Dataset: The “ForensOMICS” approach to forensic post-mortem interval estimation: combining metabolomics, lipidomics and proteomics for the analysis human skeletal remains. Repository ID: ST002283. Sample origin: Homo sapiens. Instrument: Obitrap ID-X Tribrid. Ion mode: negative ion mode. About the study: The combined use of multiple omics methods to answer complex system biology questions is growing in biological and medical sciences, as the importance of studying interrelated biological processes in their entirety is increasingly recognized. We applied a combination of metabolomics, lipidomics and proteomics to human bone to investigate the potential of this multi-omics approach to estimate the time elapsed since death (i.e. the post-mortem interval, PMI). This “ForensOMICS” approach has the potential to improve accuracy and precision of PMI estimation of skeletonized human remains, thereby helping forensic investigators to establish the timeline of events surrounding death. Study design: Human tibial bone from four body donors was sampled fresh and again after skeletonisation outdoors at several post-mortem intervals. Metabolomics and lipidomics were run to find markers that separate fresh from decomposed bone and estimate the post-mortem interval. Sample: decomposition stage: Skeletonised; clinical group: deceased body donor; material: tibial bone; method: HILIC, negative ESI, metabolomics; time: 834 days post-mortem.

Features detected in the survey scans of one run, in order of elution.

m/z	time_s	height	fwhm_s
852.594	401	4.4e4	5
521.455	402	6.2e4	6
611.502	402	4.0e4	5
756.476	403	9.6e4	6
660.530	403	5.3e4	6
824.463	403	3.9e4	5
561.450	403	5.4e4	6
762.941	403	4.5e4	7
739.533	404	1.0e5	6
696.504	404	9.6e4	7
679.560	404	7.8e4	6
802.557	404	6.4e4	5
687.575	404	3.9e4	5
494.150	404	3.7e4	11
676.482	404	3.7e4	7
714.504	404	6.4e4	6
549.523	404	3.6e4	7
598.512	405	1.0e5	6
390.890	405	4.3e4	21
421.278	405	3.8e4	54
491.248	405	3.6e4	23
705.552	405	3.5e4	6
695.501	406	1.7e5	6
761.530	406	1.1e5	6
633.481	406	5.3e4	3
587.462	406	3.9e4	6
508.471	406	3.7e4	5
588.397	406	3.6e4	4
613.477	406	3.9e4	7
708.612	407	1.6e5	7
593.487	407	1.1e5	7
698.582	407	7.8e4	7
663.527	407	5.2e4	6
725.602	407	4.9e4	6
710.463	407	3.9e4	4
596.487	407	1.9e5	6
586.458	407	9.2e4	6
828.572	407	8.2e4	7
761.578	407	7.6e4	6
787.546	407	7.0e4	5
600.518	407	6.1e4	7
1034.744	407	6.0e4	6
762.534	407	5.8e4	5
495.476	407	5.8e4	6
509.455	408	1.6e5	5
684.500	408	1.2e5	6
584.487	408	9.4e4	6
603.460	408	7.6e4	9
1024.715	408	7.2e4	6
812.677	408	6.8e4	5
734.531	408	6.2e4	6
655.524	408	5.4e4	5
633.341	408	5.3e4	45
812.545	408	5.0e4	6
574.462	408	4.5e4	9
955.814	408	3.6e4	4
570.507	408	1.1e5	5
633.503	409	1.8e5	5
730.490	409	1.7e5	5
885.551	409	1.0e5	6
797.589	409	6.0e4	6
807.619	410	1.6e5	9
793.603	410	1.3e5	8
783.573	410	7.7e4	6
819.424	410	6.9e4	5
605.440	410	4.6e4	13
580.453	410	4.3e4	5
535.383	410	4.1e4	16
998.698	410	4.0e4	8
953.539	410	3.7e4	5
1008.728	410	3.7e4	8
577.444	410	4.5e4	6
841.728	410	3.9e4	5
766.544	411	1.3e5	6
553.437	411	9.9e4	6
677.443	411	4.4e4	5
488.321	411	3.6e4	29
591.460	412	7.3e4	7
900.729	412	5.2e4	6
981.830	412	4.8e4	6
867.743	412	4.6e4	6
930.739	412	3.9e4	5
616.410	412	3.7e4	5
441.278	412	3.5e4	30
673.478	412	5.6e4	13
646.469	412	5.0e4	4
692.474	412	4.7e4	5
534.486	412	4.2e4	5
614.412	412	3.5e4	5
674.500	412	3.5e4	5
619.503	413	1.3e5	6
606.471	414	8.6e4	12
706.596	414	5.3e4	11
624.521	414	3.5e4	6
608.319	414	3.5e4	36
563.429	414	1.2e5	4
772.374	414	1.2e5	35
650.366	414	6.1e4	31
606.322	414	5.6e4	32
721.518	414	5.4e4	5
